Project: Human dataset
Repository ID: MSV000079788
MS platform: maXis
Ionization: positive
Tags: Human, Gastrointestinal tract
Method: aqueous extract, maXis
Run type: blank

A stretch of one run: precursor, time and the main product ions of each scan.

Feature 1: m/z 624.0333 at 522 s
strong (>30%): 622.029
medium (5-30%): 540.005 477.989
weak (<5%): 558.015 541.009 475.991 455.987 415.972 413.978 393.971 331.953

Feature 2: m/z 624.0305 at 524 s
strong (>30%): 622.029
medium (5-30%): 558.015 540.005 477.987
weak (<5%): 624.035 475.994 455.989 415.970 413.977 393.970 331.954 289.943

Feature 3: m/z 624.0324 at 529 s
strong (>30%): 622.028
medium (5-30%): 540.003 477.987
weak (<5%): 624.031 558.016 475.993 455.986 415.972 413.978 393.971

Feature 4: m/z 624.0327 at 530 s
strong (>30%): 622.028
medium (5-30%): 558.015 540.005 477.990
weak (<5%): 624.031 541.005 475.993 455.987 413.977 393.968 331.953

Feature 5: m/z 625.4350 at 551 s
strong (>30%): 623.031 622.029
medium (5-30%): 540.006 477.986
weak (<5%): 560.010 558.013 541.003 478.986 476.994 475.995 455.987 415.973 395.968 393.971 331.956 310.157 291.937 290.924 289.941 269.939 208.967 184.024

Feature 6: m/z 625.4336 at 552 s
strong (>30%): 623.031 622.028
medium (5-30%): 541.009 540.007 477.990 475.994 393.969
weak (<5%): 559.011 558.015 478.994 476.997 457.982 455.986 415.972 413.981 395.969 329.962 310.158 289.943 287.949 170.005

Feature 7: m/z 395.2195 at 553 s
strong (>30%): 349.190 331.174 313.169 209.084 199.025 199.003 189.006 187.024 187.003 185.010 184.984 181.051 177.003 176.990 174.990 173.010 172.989 170.995 158.996 156.977 126.965 116.973

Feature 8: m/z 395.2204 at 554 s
strong (>30%): 349.190 331.177 313.166 209.083 199.026 191.002 189.006 186.980 185.010 184.987 181.051 177.002 174.990 173.011 170.996 167.037 158.997 157.014 145.015 142.999 141.958 116.974

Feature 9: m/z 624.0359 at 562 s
strong (>30%): 622.029
medium (5-30%): 558.016 540.007 477.988
weak (<5%): 624.034 541.009 475.995 455.987 415.972 413.975 393.971 331.955

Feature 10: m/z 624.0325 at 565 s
strong (>30%): 622.029
medium (5-30%): 558.017 540.007 477.988
weak (<5%): 624.034 475.992 455.987 415.970 413.977 393.972

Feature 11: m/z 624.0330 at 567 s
strong (>30%): 622.029
medium (5-30%): 540.006 477.990
weak (<5%): 624.033 558.015 475.990 455.985 413.976 393.971

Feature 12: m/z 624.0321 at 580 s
strong (>30%): 622.029
medium (5-30%): 540.004 477.990
weak (<5%): 624.030 558.015 475.993 455.985 413.976 393.971

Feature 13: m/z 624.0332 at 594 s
strong (>30%): 622.029
medium (5-30%): 558.017 540.006 477.990
weak (<5%): 475.995 455.987 393.971

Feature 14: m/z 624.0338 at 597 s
strong (>30%): 622.029
medium (5-30%): 558.017 540.006 477.989
weak (<5%): 624.034 541.006 475.994 455.986 415.972 413.978 393.970 331.952

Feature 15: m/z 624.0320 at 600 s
strong (>30%): 622.029
medium (5-30%): 540.005 477.989
weak (<5%): 624.032 558.016 475.994 455.987 415.974 413.976 393.969 351.960 331.956

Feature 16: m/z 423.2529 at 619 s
strong (>30%): 359.213 341.200 199.027 195.069 189.008 187.008 185.013 184.987 181.052 176.987 174.993 173.011 170.995 160.992 158.995 144.996 142.999
medium (5-30%): 395.229 177.004 167.037 131.001 116.986

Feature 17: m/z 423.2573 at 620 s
strong (>30%): 359.215 341.204 199.030 189.009 185.016 184.988 176.987 174.991 173.013 170.998 158.997 156.982 153.023
medium (5-30%): 203.032 199.003 195.070 187.030 177.007 172.994 160.993 145.018 131.002

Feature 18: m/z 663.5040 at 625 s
strong (>30%): 622.045
medium (5-30%): 539.128 511.171 359.261 353.991 351.274 341.253 340.217 338.205 323.177 313.211 211.108 198.039 188.019 184.076 184.025 174.000 173.019 170.008 125.005 124.967 112.971

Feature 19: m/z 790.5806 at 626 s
strong (>30%): 606.570 605.567
medium (5-30%): 607.574 603.545 441.165 421.285 354.311 352.291 341.315 340.306 339.297 268.278 267.278 266.259 265.260 155.017 135.123 125.136 123.121 113.097 109.104 97.105

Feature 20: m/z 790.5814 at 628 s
strong (>30%): 606.568 605.566
medium (5-30%): 607.574 605.681 604.553 603.554 352.297 341.315 339.301 267.276 265.260 184.077 135.121 111.121 95.088
weak (<5%): 706.342 605.421 520.453 428.888 340.306 109.109 97.105

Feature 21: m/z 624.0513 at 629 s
strong (>30%): 622.048
medium (5-30%): 558.031 540.021 478.000
weak (<5%): 624.051 541.020 476.005 455.999 415.987 413.990 393.982

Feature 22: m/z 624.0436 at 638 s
strong (>30%): 622.039
medium (5-30%): 540.015
weak (<5%): 558.025 477.997 476.002 415.978 413.984 393.977 331.959

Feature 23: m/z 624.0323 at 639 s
strong (>30%): 622.030
medium (5-30%): 540.005 477.990
weak (<5%): 624.032 558.014 475.995 455.987 415.972 413.976 393.970

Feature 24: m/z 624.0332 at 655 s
strong (>30%): 622.032
medium (5-30%): 540.007 477.990
weak (<5%): 624.035 558.018 475.998 455.987 393.973

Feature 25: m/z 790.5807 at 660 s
strong (>30%): 606.569 605.567
medium (5-30%): 607.576 604.557 603.549 352.294 341.312 267.277 265.262 184.078 111.120 109.105
weak (<5%): 421.287 353.297 342.320 339.297 268.281 193.203 165.169 135.120 97.104 95.087

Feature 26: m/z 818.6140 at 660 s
strong (>30%): 634.602 633.600 631.587 629.572 184.078
medium (5-30%): 674.668 635.614 634.225 632.590 576.588 536.100 528.771 369.348 368.025 366.152 339.299 294.116 264.274 194.126 147.121 123.121 109.107

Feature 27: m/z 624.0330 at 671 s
strong (>30%): 622.030
medium (5-30%): 558.018 540.006
weak (<5%): 624.034 541.012 477.991 475.992 455.986 415.975 393.971 351.962

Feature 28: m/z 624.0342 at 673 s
strong (>30%): 622.029
medium (5-30%): 558.016 540.006 477.989
weak (<5%): 624.034 541.008 475.995 455.990 413.976 393.970 331.951

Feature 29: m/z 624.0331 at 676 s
strong (>30%): 622.029
medium (5-30%): 558.014 540.005 475.995
weak (<5%): 624.031 622.112 477.988 455.986 415.970 413.978 393.971

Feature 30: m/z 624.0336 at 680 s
strong (>30%): 622.029
medium (5-30%): 558.014 540.005 477.988
weak (<5%): 624.028 475.996 455.987 415.970 413.978 393.968 351.957
